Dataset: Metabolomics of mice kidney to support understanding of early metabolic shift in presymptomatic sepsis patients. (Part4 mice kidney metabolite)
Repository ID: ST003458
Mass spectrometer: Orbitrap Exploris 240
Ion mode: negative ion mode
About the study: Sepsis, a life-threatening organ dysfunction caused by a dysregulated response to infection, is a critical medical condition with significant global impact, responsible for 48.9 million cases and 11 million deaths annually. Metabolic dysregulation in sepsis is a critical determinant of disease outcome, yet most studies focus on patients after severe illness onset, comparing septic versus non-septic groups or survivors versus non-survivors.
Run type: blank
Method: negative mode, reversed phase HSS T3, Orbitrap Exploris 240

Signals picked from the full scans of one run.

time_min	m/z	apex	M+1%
0.30	102.934	9.5e4	-
0.30	208.934	2.7e4	-
0.31	236.759	2.5e4	-
0.33	197.940	9.9e4	-
0.33	187.861	3.5e4	-
0.33	171.941	3.0e4	-
0.33	443.758	2.3e4	-
0.34	178.880	7.2e4	-
0.34	424.804	2.5e4	-
0.35	151.897	4.6e4	-
0.36	543.803	3.0e4	-
0.37	158.893	2.3e4	-
0.39	462.797	2.9e4	-
0.40	153.950	2.1e4	-
0.41	383.851	2.6e4	-
0.41	279.906	2.1e4	-
0.45	171.904	4.1e4	-
0.45	181.838	2.1e4	-
0.46	98.957	2.5e4	-
0.47	609.723	2.4e4	-
0.48	117.936	5.6e4	-
0.48	208.935	3.2e4	-
0.49	102.934	7.7e4	-
0.49	224.921	3.0e4	-
0.51	161.926	4.7e4	-
0.53	242.887	6.8e4	-
0.53	218.868	3.1e4	-
0.53	203.074	2.2e4	-
0.54	315.864	9.1e4	-
0.54	158.908	6.0e4	-
0.57	169.907	8.4e4	-
0.57	152.951	2.5e4	-
0.58	103.920	5.8e4	-
0.58	164.895	2.4e4	-
0.61	102.934	7.5e4	-
0.61	216.872	3.6e4	-
0.61	83.931	2.2e4	-
0.64	208.932	2.1e4	-
0.67	102.934	8.2e4	-
0.68	124.891	2.2e4	-
0.69	159.894	2.6e4	-
0.70	107.907	3.2e4	-
0.78	217.871	3.5e4	-
0.79	191.936	2.5e4	-
0.79	350.858	2.1e4	-
0.80	455.759	4.2e4	-
0.80	195.907	4.2e4	-
0.80	221.877	2.1e4	-
0.81	143.910	2.2e4	-
0.82	216.872	3.2e4	-
0.82	158.939	3.2e4	-
0.84	283.856	8.0e4	-
0.85	295.882	3.9e4	-
0.85	244.884	2.8e4	-
0.85	241.914	2.1e4	-
0.86	102.934	6.6e4	-
0.86	145.925	2.2e4	-
0.86	148.910	2.1e4	-
0.87	199.805	7.4e4	-
0.87	234.856	2.4e4	-
0.90	303.913	9.6e4	-
0.90	102.934	8.7e4	-
0.90	209.935	2.2e4	-
0.90	214.893	2.0e4	-
0.91	267.887	3.7e4	-
0.92	155.910	6.3e4	-
0.93	275.919	9.8e4	-
0.93	114.918	2.7e4	-
0.95	252.916	8.2e4	-
0.95	469.781	3.5e4	-
0.95	98.939	2.6e4	-
0.95	208.935	2.4e4	-
0.95	145.923	2.1e4	-
0.97	220.909	7.5e4	-
0.97	93.909	3.9e4	-
0.97	203.889	3.4e4	-
0.98	246.965	4.5e4	-
0.98	166.890	2.1e4	-
1.00	208.977	2.4e4	-
1.00	186.904	2.0e4	-
1.01	365.884	5.7e4	-
1.01	322.887	4.9e4	-
1.01	466.817	4.5e4	-
1.01	328.894	3.7e4	-
1.01	310.857	3.5e4	-
1.01	437.814	3.4e4	-
1.01	482.811	3.3e4	-
1.01	246.886	3.0e4	-
1.01	439.814	2.2e4	-
1.02	149.937	6.1e4	-
1.02	178.949	5.4e4	-
1.02	450.844	5.2e4	-
1.02	147.921	4.1e4	-
1.02	147.947	3.8e4	-
1.02	468.816	3.3e4	-
1.02	136.872	2.7e4	-
1.02	291.883	2.3e4	-
1.02	134.875	2.2e4	-
1.02	324.882	2.1e4	-
1.03	170.833	9.1e4	-
1.03	168.836	6.7e4	-
1.05	172.830	6.4e4	-
1.06	199.851	2.3e4	-
1.07	416.847	2.7e4	-
1.07	174.829	2.6e4	-
1.09	165.894	2.2e4	-
1.11	312.739	9.2e4	-
1.11	153.869	6.3e4	-
1.11	121.904	6.3e4	-
1.11	158.847	6.0e4	-
1.11	201.071	5.6e4	-
1.11	155.866	4.6e4	-
1.11	126.905	2.8e4	-
1.11	217.851	2.5e4	-
1.11	203.074	2.1e4	-
1.12	102.934	9.9e4	-
1.12	208.837	9.5e4	-
1.12	167.841	7.9e4	-
1.12	277.821	6.2e4	-
1.12	316.732	5.8e4	-
1.12	191.868	5.2e4	-
1.12	203.087	4.7e4	-
1.12	202.848	4.4e4	-
1.12	186.853	4.3e4	-
1.12	297.827	4.0e4	-
1.12	232.840	2.7e4	-
1.12	241.793	2.6e4	-
1.12	147.878	2.5e4	-
1.12	217.902	2.2e4	-
1.12	223.848	2.1e4	-
1.12	202.073	2.1e4	-
1.13	171.879	8.9e4	-
1.13	159.860	7.0e4	-
1.13	265.851	6.2e4	-
1.13	173.876	5.6e4	-
1.13	200.851	5.3e4	-
1.13	184.856	5.0e4	-
1.13	267.848	4.6e4	-
1.13	141.868	4.4e4	-
1.13	322.767	4.3e4	-
1.13	143.865	3.4e4	-
1.13	277.877	2.0e4	-
1.14	178.815	9.1e4	-
1.14	285.853	7.2e4	-
1.14	171.820	5.9e4	-
1.14	255.861	5.5e4	-
1.14	169.823	4.7e4	-
1.14	233.821	3.7e4	-
1.14	324.764	3.5e4	-
1.14	223.840	3.3e4	-
1.14	263.813	2.7e4	-
1.14	271.845	2.3e4	-
1.16	102.934	8.1e4	-
1.16	269.846	3.0e4	-
1.17	150.876	4.5e4	-
1.17	136.892	2.3e4	-
1.18	232.859	1.0e5	-
1.18	244.884	8.1e4	-
1.18	224.921	7.4e4	-
1.18	234.856	6.2e4	-
1.18	214.893	6.1e4	-
1.18	124.891	4.0e4	-
1.18	222.830	3.6e4	-
1.18	224.827	2.6e4	-
1.18	171.866	2.6e4	-
1.18	200.859	2.5e4	-
1.18	187.861	2.5e4	-
1.18	673.705	2.5e4	-
1.18	132.923	2.5e4	-
1.18	204.864	2.2e4	-
1.18	152.905	2.1e4	-
1.18	216.889	2.1e4	-
1.20	101.934	8.3e4	-
1.20	99.926	6.7e4	-
1.20	106.944	4.7e4	-
1.20	142.914	4.2e4	-
1.20	98.939	3.9e4	-
1.20	241.914	2.9e4	-
1.20	83.931	2.5e4	-
1.20	215.926	2.4e4	-
1.20	186.904	2.2e4	-
1.20	174.926	2.1e4	-
1.22	251.002	5.3e4	-
1.22	249.994	4.9e4	-
1.22	150.071	4.5e4	-
1.22	206.004	3.6e4	-
1.23	185.875	3.1e4	-
1.27	115.921	8.3e4	-
1.27	134.895	6.6e4	-
1.27	205.936	6.5e4	-
1.27	267.887	5.2e4	-
1.29	464.794	2.1e4	-
1.32	203.889	4.0e4	-
1.32	469.781	2.9e4	-
1.32	462.797	2.5e4	-
1.33	210.880	8.6e4	-
1.33	240.872	6.1e4	-
1.33	217.871	3.2e4	-
1.34	102.934	8.5e4	-
1.34	646.686	2.6e4	-
1.37	416.797	2.5e4	-
1.38	509.797	3.3e4	-
1.38	512.794	2.9e4	-
1.38	100.905	2.1e4	-
1.39	257.914	8.6e4	-
1.39	232.931	7.6e4	-
1.39	256.955	7.3e4	-
1.39	344.866	6.3e4	-
1.39	188.941	6.3e4	-
1.39	210.885	6.2e4	-
1.39	315.085	6.0e4	-
1.39	297.042	5.5e4	-
1.39	349.867	5.3e4	-
1.39	360.082	5.2e4	-
1.39	187.861	5.1e4	-
1.39	138.907	4.7e4	-
1.39	98.907	4.7e4	-
1.39	183.848	4.5e4	-
1.39	246.954	4.3e4	-
1.39	238.858	4.2e4	-
1.39	258.916	4.1e4	-
1.39	248.887	4.1e4	-
1.39	229.937	3.9e4	-
1.39	207.918	3.6e4	-
1.39	197.890	3.6e4	-
1.39	209.927	3.5e4	-
1.39	185.845	3.1e4	-
1.39	185.947	3.0e4	-
1.39	210.950	2.9e4	-
1.39	174.829	2.8e4	-
1.39	153.900	2.5e4	-
1.39	163.929	2.4e4	-
1.39	136.872	2.3e4	-
1.39	189.858	2.3e4	-
1.39	506.013	2.1e4	-
1.39	302.874	2.1e4	-
1.39	195.913	2.1e4	-
1.39	240.855	2.1e4	-
1.39	214.879	2.0e4	-
1.40	128.878	6.8e4	-
1.40	212.882	4.9e4	-
1.40	200.933	3.5e4	-
1.40	320.864	3.2e4	-
1.40	92.920	3.1e4	-
1.40	152.979	3.0e4	-
1.40	143.952	2.8e4	-
1.40	138.860	2.8e4	-
1.40	150.983	2.7e4	-
1.40	228.960	2.6e4	-
1.40	193.877	2.5e4	-
1.40	149.887	2.2e4	-
1.41	265.851	4.4e4	-
1.41	326.830	4.4e4	-
1.41	232.764	2.1e4	-
1.41	294.840	2.0e4	-
1.42	159.869	5.8e4	-
1.42	237.924	5.0e4	-
1.42	229.892	3.5e4	-
1.42	183.905	2.4e4	-
1.43	334.838	3.3e4	-
1.43	253.843	2.7e4	-
1.43	255.840	2.6e4	-
1.45	343.995	6.6e4	13
1.54	134.895	8.3e4	-
1.55	162.893	9.0e4	-
1.55	220.909	8.9e4	-
1.55	315.864	8.0e4	-
1.55	159.894	6.2e4	-
1.55	146.931	6.1e4	-
1.55	200.859	5.5e4	-
1.55	98.939	4.6e4	-
1.55	350.858	4.6e4	-
1.55	191.936	3.7e4	-
1.55	158.939	3.7e4	-
1.55	190.888	3.4e4	-
1.55	136.892	3.3e4	-
1.55	199.851	3.2e4	-
1.55	83.931	3.0e4	-
1.55	432.791	2.9e4	-
1.55	188.888	2.6e4	-
1.55	467.788	2.5e4	36
1.55	215.934	2.2e4	-
1.56	498.785	9.2e4	14
1.56	463.794	9.2e4	-
1.56	102.934	8.3e4	-
1.56	453.786	7.5e4	15
1.56	469.781	6.4e4	-
1.56	461.795	6.1e4	-
1.56	160.893	6.0e4	-
1.56	156.895	4.4e4	-
1.56	342.824	4.3e4	-
1.56	213.918	4.2e4	-
1.56	654.720	3.6e4	-
1.56	161.894	3.5e4	-
1.56	89.941	3.2e4	-
1.56	158.893	3.1e4	-
1.56	164.895	3.0e4	-
1.56	162.934	3.0e4	-
1.56	181.907	3.0e4	-
1.56	420.841	2.3e4	-
1.56	274.960	2.3e4	-
1.58	482.789	2.2e4	-
1.59	660.709	4.3e4	-
1.60	295.882	6.0e4	-
1.61	159.860	4.7e4	-
1.61	232.840	2.3e4	-
1.64	285.853	7.7e4	-
1.64	102.934	6.9e4	-
1.69	102.934	8.5e4	-
1.70	521.774	2.4e4	-
1.75	267.887	4.8e4	-
1.76	216.870	4.3e4	-
1.76	208.837	2.2e4	-
1.79	210.880	9.1e4	-
1.80	216.870	4.1e4	-
1.82	157.863	6.7e4	-
1.83	466.791	3.9e4	-
1.83	87.009	3.2e4	-
1.85	646.686	3.7e4	-
1.85	161.946	2.1e4	-
1.88	230.843	9.9e4	-
1.88	177.957	3.9e4	-
1.90	221.947	6.3e4	-
1.90	191.020	2.5e4	-
1.91	240.872	7.4e4	-
1.92	159.869	3.1e4	-
1.94	102.934	7.8e4	-
1.94	167.928	2.6e4	-
1.94	242.852	2.5e4	-
1.94	322.767	2.0e4	-
1.95	455.758	3.6e4	-
1.95	159.855	2.6e4	-
1.95	186.853	2.4e4	-
1.97	255.861	5.1e4	-
1.98	201.889	2.1e4	-
1.99	255.822	7.4e4	-
1.99	265.851	4.0e4	-
1.99	220.814	3.4e4	-
2.00	218.817	4.2e4	-
2.00	273.827	3.4e4	-
2.02	211.918	5.5e4	-
2.03	179.842	5.1e4	-
2.05	102.934	7.4e4	-
2.05	275.824	3.0e4	-
2.10	171.947	7.7e4	-
2.10	201.957	6.0e4	-
2.10	157.968	3.0e4	-
2.10	215.886	2.1e4	-
2.11	102.934	7.5e4	-
2.15	146.931	4.7e4	-
2.19	98.939	9.5e4	-
2.19	121.904	8.2e4	-
2.19	241.914	6.9e4	-
2.19	199.851	5.7e4	-
2.19	212.911	5.7e4	-
2.19	145.923	5.5e4	-
2.19	83.931	4.6e4	-
2.19	136.892	4.4e4	-
2.19	165.894	4.1e4	-
2.19	153.869	3.9e4	-
2.19	174.926	3.6e4	-
2.19	241.793	3.4e4	-
2.19	86.947	3.2e4	-
2.19	132.923	2.7e4	-
2.19	131.935	2.6e4	-
2.19	155.866	2.3e4	-
2.19	216.854	2.2e4	-
2.19	231.885	2.2e4	-
2.19	142.929	2.2e4	-
2.19	197.924	2.2e4	-
2.21	212.877	3.9e4	-
2.21	208.934	2.9e4	-
2.24	467.787	2.0e4	-
2.25	221.877	2.5e4	-
2.29	102.942	2.3e4	-
2.30	208.837	2.6e4	-
2.36	216.871	4.2e4	-
2.40	90.028	2.1e4	-
2.44	234.856	2.5e4	-
2.44	556.719	2.5e4	-
2.44	206.840	2.1e4	-
2.46	120.908	2.6e4	-
2.50	216.870	4.3e4	-
2.50	218.868	2.9e4	-
2.51	568.720	2.1e4	-
2.56	126.881	3.8e4	-
2.60	102.934	8.9e4	-
2.61	509.797	2.9e4	-
2.65	194.924	2.5e4	-
2.67	135.895	2.7e4	-
2.68	217.871	3.1e4	-
2.70	114.949	2.3e4	-
2.76	218.868	3.1e4	-
2.78	164.895	2.5e4	-
2.79	218.869	3.4e4	-
2.83	497.790	2.0e4	-
2.86	145.941	5.4e4	-
2.89	457.784	2.2e4	-
2.94	208.935	3.0e4	-
2.95	232.859	3.7e4	-
